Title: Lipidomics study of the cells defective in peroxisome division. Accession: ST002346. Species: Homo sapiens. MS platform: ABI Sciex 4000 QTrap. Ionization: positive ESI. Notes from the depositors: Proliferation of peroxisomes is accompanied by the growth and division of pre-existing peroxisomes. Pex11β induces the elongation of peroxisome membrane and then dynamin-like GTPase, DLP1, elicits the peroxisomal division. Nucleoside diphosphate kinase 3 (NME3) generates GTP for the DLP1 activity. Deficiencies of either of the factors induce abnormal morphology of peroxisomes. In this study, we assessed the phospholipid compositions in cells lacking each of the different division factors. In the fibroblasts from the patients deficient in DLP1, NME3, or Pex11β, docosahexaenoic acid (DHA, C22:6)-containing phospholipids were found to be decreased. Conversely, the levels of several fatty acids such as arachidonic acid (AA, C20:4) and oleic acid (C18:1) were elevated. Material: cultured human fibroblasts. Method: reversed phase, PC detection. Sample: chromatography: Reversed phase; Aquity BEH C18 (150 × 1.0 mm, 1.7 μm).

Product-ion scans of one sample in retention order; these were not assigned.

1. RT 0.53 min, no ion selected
[
610.0 | 500
638.4 | 1000
746.8 | 500
760.7 | 500
]

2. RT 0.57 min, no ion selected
[
496.4 | 500
657.7 | 500
784.5 | 1000
789.2 | 500
]

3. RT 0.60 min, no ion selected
[
711.3 | 1000
]

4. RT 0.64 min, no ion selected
[
636.5 | 1000
]

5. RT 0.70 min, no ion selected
[
584.7 | 1000
]

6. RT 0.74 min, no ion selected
[
623.2 | 1000
]

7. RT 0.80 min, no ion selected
[
691.6 | 1000
]

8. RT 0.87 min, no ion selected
[
624.7 | 1000
]

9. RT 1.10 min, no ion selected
[
671.0 | 1000
]

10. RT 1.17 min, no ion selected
[
979.6 | 1000
]

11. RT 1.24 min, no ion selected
[
722.9 | 1000
920.2 | 1000
]

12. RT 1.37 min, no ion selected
[
538.5 | 1000
]

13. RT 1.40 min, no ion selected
[
620.2 | 1000
]

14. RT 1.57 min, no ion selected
[
667.6 | 1000
]

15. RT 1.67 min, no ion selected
[
950.7 | 1000
]

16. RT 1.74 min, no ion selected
[
654.8 | 1000
]

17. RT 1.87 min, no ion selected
[
627.1 | 1000
]

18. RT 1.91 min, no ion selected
[
584.0 | 1000
]

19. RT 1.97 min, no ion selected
[
700.7 | 1000
]

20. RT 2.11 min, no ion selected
[
680.2 | 1000
]

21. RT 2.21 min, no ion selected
[
522.8 | 1000
]

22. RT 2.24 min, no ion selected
[
704.9 | 1000
]

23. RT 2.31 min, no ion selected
[
610.8 | 500
637.0 | 1000
]

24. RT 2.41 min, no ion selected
[
693.0 | 1000
]

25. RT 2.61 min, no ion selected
[
423.2 | 500
578.9 | 1000
]

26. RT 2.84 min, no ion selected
[
608.1 | 1000
]

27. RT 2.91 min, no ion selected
[
681.9 | 1000
]

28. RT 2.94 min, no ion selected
[
652.7 | 1000
]

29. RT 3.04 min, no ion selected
[
608.6 | 1000
1008.7 | 500
]

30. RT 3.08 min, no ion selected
[
665.2 | 1000
]

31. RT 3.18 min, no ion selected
[
569.9 | 1000
]

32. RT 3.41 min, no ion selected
[
496.1 | 1000
652.2 | 1000
]

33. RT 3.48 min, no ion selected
[
653.3 | 1000
]

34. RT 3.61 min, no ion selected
[
596.9 | 1000
760.5 | 1000
]

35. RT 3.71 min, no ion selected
[
666.6 | 1000
]

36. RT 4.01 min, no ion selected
[
433.5 | 1000
]

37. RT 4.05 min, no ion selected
[
761.6 | 1000
]

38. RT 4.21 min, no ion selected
[
652.4 | 1000
]

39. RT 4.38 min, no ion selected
[
400.0 | 1000
]

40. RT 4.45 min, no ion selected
[
733.1 | 1000
]
